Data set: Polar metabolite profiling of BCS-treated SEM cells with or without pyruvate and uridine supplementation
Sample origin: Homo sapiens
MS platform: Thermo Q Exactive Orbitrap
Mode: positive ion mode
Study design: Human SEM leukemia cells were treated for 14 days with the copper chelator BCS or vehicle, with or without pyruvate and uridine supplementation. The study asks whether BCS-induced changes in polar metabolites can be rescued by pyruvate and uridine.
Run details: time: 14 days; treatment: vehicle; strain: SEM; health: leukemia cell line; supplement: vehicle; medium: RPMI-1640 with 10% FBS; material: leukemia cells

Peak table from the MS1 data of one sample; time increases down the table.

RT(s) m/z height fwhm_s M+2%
403 203.175 1.2e5 73 -
403 375.005 9.5e4 30 -
403 150.112 4.6e4 21 -
403 321.014 4.4e4 24 -
405 372.990 6.6e4 24 -
406 304.050 1.4e5 54 -
406 146.044 8.1e4 20 -
406 190.012 7.2e4 15 -
408 174.039 5.3e5 18 -
408 173.164 1.8e5 14 -
408 408.968 1.6e5 35 -
408 182.027 1.3e5 57 -
408 204.134 8.0e4 17 -
408 153.053 6.7e4 14 -
409 205.104 2.9e5 14 -
409 230.026 1.3e5 39 -
409 134.081 1.3e5 18 -
409 133.072 1.2e5 12 -
409 145.072 1.2e5 14 -
411 232.042 3.2e5 32 -
411 159.149 7.0e4 12 -
412 227.086 1.7e5 15 -
414 214.032 1.8e5 35 -
414 261.120 4.2e4 29 -
415 345.085 2.0e5 27 -
415 300.068 1.3e5 17 -
417 148.096 2.9e5 18 -
417 444.377 1.6e5 122 -
417 327.102 4.0e4 21 -
418 130.086 1.9e5 18 -
418 176.139 1.3e5 32 -
418 721.500 1.2e5 90 -
418 124.024 1.1e5 17 -
418 185.128 1.0e5 102 -
418 397.142 1.0e5 14 -
418 286.248 3.9e4 38 -
420 418.959 5.8e5 8 -
420 165.087 3.8e5 8 -
420 214.143 3.6e5 12 -
420 814.927 3.1e5 8 -
420 249.107 2.1e5 9 -
420 293.097 1.7e5 6 -
420 166.071 1.6e5 8 -
420 321.091 1.1e5 6 -
420 278.086 1.0e5 15 -
420 120.060 5.3e4 14 -
420 412.387 4.3e4 36 -
420 249.118 4.1e4 11 -
421 440.941 1.1e5 23 -
421 836.905 1.1e5 9 -
421 167.048 1.0e5 32 -
421 120.062 7.8e4 15 -
421 120.070 7.5e4 14 -
421 202.118 3.8e4 21 -
423 203.138 6.0e5 17 -
423 103.039 2.0e5 18 -
423 358.195 6.7e4 21 -
423 162.008 6.6e4 39 -
423 85.028 6.2e4 23 -
423 166.122 5.9e4 9 -
423 311.107 5.5e4 18 -
423 309.039 5.2e4 27 -
423 245.149 4.0e4 17 -
424 84.044 2.7e5 24 -
424 367.091 1.5e5 24 -
424 224.039 9.4e4 21 -
424 174.997 7.8e4 21 -
424 120.061 7.2e4 20 -
424 166.051 7.0e4 35 -
424 255.008 6.6e4 17 -
424 129.138 5.0e4 27 -
424 410.372 4.3e4 29 -
426 185.092 5.0e5 20 -
426 181.028 3.2e5 32 -
426 157.133 7.5e4 18 -
426 162.997 5.6e4 17 -
426 142.035 5.2e4 32 -
426 236.997 4.1e4 15 -
426 234.982 3.9e4 15 -
427 140.002 1.6e5 32 -
427 206.077 1.4e5 29 -
427 183.061 8.6e4 26 -
427 222.054 8.4e4 24 -
427 132.095 8.4e4 12 -
427 184.144 5.4e4 9 -
429 241.079 1.7e5 8 -
429 204.043 1.3e5 23 -
429 177.087 8.0e4 9 -
429 362.042 4.3e4 15 -
430 404.959 6.0e5 9 13
430 219.097 5.4e5 11 -
430 234.076 5.0e5 85 -
430 413.139 1.5e5 12 -
430 245.076 1.5e5 10 -
430 410.966 1.3e5 12 -
430 299.083 8.8e4 10 -
430 806.934 8.7e4 7 -
430 267.108 8.0e4 9 -
430 227.063 7.6e4 7 -
430 168.076 6.9e4 14 -
